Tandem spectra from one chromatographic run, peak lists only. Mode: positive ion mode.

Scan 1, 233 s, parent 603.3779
215.127(100)
603.382(29)
585.351(21)
216.132(14)
133.084(13)
259.157(12)
567.339(12)
303.178(11)
586.354(7)
89.060(7)
197.117(6)
125.093(5)
568.338(4)
347.207(4)
587.352(4)
241.142(4)
188.100(3)
177.112(3)
594.341(2)
601.324(2)
221.140(2)
601.679(2)

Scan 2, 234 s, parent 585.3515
215.127(100)
133.087(89)
89.060(75)
177.113(61)
221.142(34)
210.115(31)
199.130(26)
146.094(23)
568.343(22)
124.083(20)
303.179(20)
166.090(18)
155.096(17)
164.104(17)
125.094(16)
232.132(15)
567.323(15)
230.154(15)
188.106(14)
582.302(14)
276.153(14)
87.047(13)

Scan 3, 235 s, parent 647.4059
215.128(100)
647.407(21)
629.375(16)
611.369(15)
259.154(14)
216.131(12)
303.180(10)
89.059(8)
133.085(7)
347.205(7)
241.143(5)
177.111(5)
630.373(4)
197.116(4)
612.375(3)
337.134(3)
125.093(3)
178.118(3)
283.178(2)
189.111(2)
260.160(2)
304.185(2)

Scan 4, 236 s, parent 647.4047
215.128(100)
647.401(20)
611.364(13)
259.155(12)
303.180(11)
197.117(10)
629.371(10)
89.059(6)
133.085(6)
612.363(6)
216.124(5)
479.285(5)
304.184(5)
87.043(4)
125.098(4)
134.088(3)
644.317(3)
285.171(3)
630.325(3)
321.201(3)
576.144(3)
241.144(3)

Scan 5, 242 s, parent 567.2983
567.301(100)
525.318(16)
565.302(12)
203.177(10)
565.337(9)
221.155(9)
565.380(8)
547.311(8)
329.144(7)
548.316(6)
564.354(6)
227.143(5)
523.308(5)
543.346(5)
449.190(4)
265.150(4)
200.120(4)
177.109(4)
166.087(4)
526.319(4)
142.948(4)
155.086(4)

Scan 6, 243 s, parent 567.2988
567.300(100)
565.325(38)
525.314(15)
221.158(10)
565.272(8)
121.100(8)
219.139(8)
245.156(7)
147.114(7)
189.129(6)
233.156(6)
329.149(6)
155.101(6)
230.200(5)
286.135(5)
253.160(5)
161.962(5)
210.122(5)
564.555(5)
125.008(5)
547.302(5)
555.296(5)

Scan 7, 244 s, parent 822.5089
822.514(100)
215.129(74)
805.482(18)
303.182(17)
216.134(14)
259.150(14)
197.121(13)
347.197(9)
304.184(7)
240.090(7)
89.058(6)
133.091(6)
523.312(6)
426.455(6)
805.550(6)
137.100(5)
321.202(5)
814.805(5)
787.466(5)
252.150(5)
267.225(5)
287.132(5)

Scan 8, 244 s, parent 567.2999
567.300(100)
565.315(43)
89.060(37)
133.085(16)
221.159(12)
149.097(12)
547.314(12)
177.112(10)
155.105(10)
325.203(9)
550.614(7)
564.355(7)
561.312(7)
161.116(6)
511.947(6)
120.086(6)
254.148(6)
279.179(6)
525.317(6)
180.101(6)
158.077(5)
383.185(5)

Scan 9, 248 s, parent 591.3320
591.335(100)
466.234(48)
199.132(19)
299.139(12)
467.233(11)
133.084(10)
177.114(8)
589.315(6)
465.229(5)
124.079(5)
420.229(5)
232.128(5)
177.055(5)
276.158(5)
89.058(4)
301.144(4)
588.288(4)
257.114(4)
168.107(4)
468.246(4)
588.395(4)
200.795(3)

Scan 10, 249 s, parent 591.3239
591.326(100)
466.231(36)
199.135(20)
299.140(19)
467.234(8)
89.059(7)
287.142(6)
133.085(6)
465.222(6)
300.145(5)
333.178(5)
589.320(5)
589.268(5)
119.085(4)
124.081(3)
406.210(3)
255.150(3)
334.190(3)
177.107(3)
528.568(3)
102.067(3)
190.127(3)

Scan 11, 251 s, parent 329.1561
329.159(100)
283.152(14)
147.079(11)
149.059(11)
327.198(8)
290.188(8)
77.009(7)
282.999(6)
266.086(5)
161.097(5)
172.013(5)
146.993(5)
82.071(5)
149.132(5)
327.041(5)
159.116(5)
288.134(5)
137.133(4)
227.175(4)
280.956(3)
285.985(3)

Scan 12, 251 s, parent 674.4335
199.133(100)
674.425(52)
177.110(15)
639.399(13)
361.723(10)
132.083(8)
413.146(8)
331.207(7)
136.930(7)
595.322(7)
265.166(7)
275.095(7)
551.313(7)
107.073(6)
618.307(6)
411.817(6)
419.270(6)
454.249(6)
515.304(6)
325.183(6)
415.455(6)
472.974(6)

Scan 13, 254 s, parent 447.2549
447.254(100)
119.085(11)
193.050(10)
431.314(10)
157.099(8)
411.300(8)
239.187(8)
430.322(7)
429.292(7)
402.185(6)
445.396(6)
413.310(6)
270.189(6)
109.107(5)
264.188(5)
270.159(5)
328.240(5)
432.204(5)
267.186(5)
131.027(5)
211.159(5)
97.068(4)

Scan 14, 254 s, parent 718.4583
199.133(100)
718.462(53)
232.132(25)
200.133(18)
434.192(13)
133.087(11)
265.162(11)
80.055(11)
89.062(11)
168.108(10)
543.200(10)
702.447(10)
229.789(9)
177.115(9)
180.111(9)
566.274(9)
163.093(8)
227.145(8)
479.546(8)
681.469(8)
173.080(8)
344.218(7)

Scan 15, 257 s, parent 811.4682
811.457(100)
199.133(36)
175.099(10)
201.164(9)
247.170(8)
97.067(8)
107.055(8)
522.237(8)
431.237(7)
494.260(7)
495.221(7)
635.212(7)
761.369(7)
105.068(7)
133.087(7)
737.334(7)
762.032(7)
423.283(7)
191.100(7)
113.059(6)
242.955(6)
400.669(6)

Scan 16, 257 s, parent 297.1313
297.133(100)
96.090(14)
238.113(9)
235.121(9)
237.108(8)
95.085(8)
179.107(8)
126.980(7)
276.116(7)
167.023(7)
256.126(6)
295.159(6)
185.131(6)
179.081(6)
188.069(6)
275.115(5)
210.852(5)

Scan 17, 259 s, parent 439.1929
439.190(100)
319.152(17)
379.171(13)
437.206(12)
251.199(10)
333.056(10)
437.170(9)
87.043(9)
164.938(9)
200.143(9)
363.106(9)
404.457(9)
421.308(8)
201.147(8)
223.104(8)
229.178(8)
404.188(7)
423.244(7)
143.081(7)
183.103(7)
379.205(7)
218.114(7)

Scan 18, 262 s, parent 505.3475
411.329(100)
187.150(82)
93.069(80)
441.340(64)
355.200(58)
159.119(55)
451.313(53)
175.146(51)
502.319(51)
434.323(50)
444.313(50)
441.314(49)
503.339(48)
469.195(45)
99.984(44)
211.080(44)
179.185(42)
201.168(42)
267.169(42)
195.099(41)
278.194(41)
439.321(41)

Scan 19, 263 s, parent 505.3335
505.334(100)
503.338(6)
503.281(6)
444.310(5)
331.206(4)
415.276(4)
487.369(3)
173.136(3)
273.104(3)
469.343(3)
147.115(3)
273.173(3)
201.112(3)
311.236(3)
452.317(3)
471.360(3)
107.080(2)
168.074(2)
255.217(2)
86.096(2)
133.088(2)
287.227(2)

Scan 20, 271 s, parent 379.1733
379.174(100)
319.153(29)
361.286(22)
321.164(9)
131.093(8)
217.003(8)
307.172(8)
281.065(7)
329.695(7)
377.192(7)
167.013(7)
186.147(7)
345.028(7)
138.982(7)
246.194(7)
307.147(7)
133.098(6)
173.081(6)
178.127(6)
185.097(6)
199.114(6)
239.054(6)

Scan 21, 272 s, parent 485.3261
485.328(100)
271.213(23)
161.129(17)
247.134(14)
410.307(14)
428.332(14)
133.102(12)
128.073(11)
117.090(9)
137.059(9)
243.163(9)
471.343(9)
101.063(9)
212.913(9)
121.101(8)
449.313(8)
159.072(8)
418.680(8)
308.269(8)
333.150(8)
468.241(8)
274.098(8)

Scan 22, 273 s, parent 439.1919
439.198(100)
379.175(16)
177.130(15)
135.118(10)
319.156(10)
259.134(10)
437.229(9)
437.194(9)
169.136(8)
361.000(7)
429.757(6)
246.107(6)
87.046(6)
239.110(6)
262.221(6)
320.155(6)
194.192(6)
389.121(6)
283.165(6)
313.972(6)
157.117(6)
191.144(6)

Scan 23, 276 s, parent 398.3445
398.342(100)
333.184(3)
357.224(3)
135.119(2)
208.140(2)
362.377(2)
133.974(2)
111.048(2)
244.920(2)
105.069(2)
120.092(2)
207.112(2)
244.152(2)
363.308(2)
131.082(1)
151.975(1)
249.221(1)
256.221(1)
307.155(1)
361.245(1)
126.128(1)
289.097(1)

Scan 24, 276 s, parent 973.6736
487.338(100)
488.350(36)
489.353(16)
141.052(12)
381.709(10)
626.297(8)
436.066(8)
183.110(8)
312.184(8)
675.302(8)
926.839(8)
282.050(7)
791.382(7)
239.089(7)
246.200(7)
436.274(7)
598.749(7)
203.145(7)
753.281(7)
482.583(6)
850.288(6)
211.158(6)

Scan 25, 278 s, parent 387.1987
387.199(100)
371.257(7)
325.252(6)
385.125(5)
341.194(4)
147.117(4)
191.068(4)
385.171(4)
326.261(3)
161.021(3)
385.227(3)
177.054(3)
241.144(3)
206.124(2)
224.951(2)
199.149(2)
173.133(2)
307.245(2)
215.874(2)
342.191(2)
369.234(2)
133.092(2)

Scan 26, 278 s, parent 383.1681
383.172(100)
381.195(69)
87.042(38)
323.146(26)
381.148(15)
121.102(14)
321.170(12)
177.054(12)
324.144(10)
322.184(9)
248.133(6)
366.333(6)
303.217(6)
351.130(6)
203.122(6)
368.001(6)
175.133(6)
269.086(5)
301.119(5)
131.078(5)
78.053(5)
185.134(5)

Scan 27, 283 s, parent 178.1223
178.124(100)
119.049(25)
118.948(11)
152.972(9)
146.029(8)
149.024(7)
166.081(6)
120.051(6)
145.028(4)

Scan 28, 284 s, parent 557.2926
557.294(100)
131.070(11)
175.137(8)
89.058(8)
265.169(8)
222.158(6)
429.136(6)
352.179(6)
555.237(5)
147.118(5)
554.346(5)
217.205(5)
406.165(4)
86.098(4)
99.988(4)
397.234(4)
121.102(4)
168.111(4)
239.053(4)
338.040(4)
538.341(4)
495.212(4)

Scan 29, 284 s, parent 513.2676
513.267(100)
461.218(60)
462.224(22)
489.223(20)
511.343(16)
443.213(13)
425.201(11)
271.205(8)
453.339(7)
266.120(7)
472.128(7)
121.099(6)
510.226(6)
126.097(6)
177.114(6)
289.110(6)
397.139(5)
407.182(5)
463.236(5)
477.213(5)
151.116(5)
371.192(5)

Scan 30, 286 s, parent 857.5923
387.253(100)
453.339(45)
369.247(38)
471.347(27)
237.147(23)
371.256(21)
175.149(19)
811.442(15)
454.342(15)
388.255(14)
359.258(12)
323.236(12)
855.542(12)
455.346(11)
351.229(11)
389.219(9)
213.132(7)
472.355(7)
812.461(7)
333.219(7)
370.251(7)
857.596(6)

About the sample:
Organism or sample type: Homo sapiens
Mass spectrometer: maXis impact HD
Preparation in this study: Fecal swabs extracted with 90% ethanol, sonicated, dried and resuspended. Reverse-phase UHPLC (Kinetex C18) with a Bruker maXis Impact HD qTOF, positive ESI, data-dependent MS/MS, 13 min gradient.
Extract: 90% ethanol-water
Method: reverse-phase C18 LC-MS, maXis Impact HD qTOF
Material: stool (fecal swab)
Study: American Gut Phase 1 - Metabolomics
Tags: human, stool, fecal, metabolome
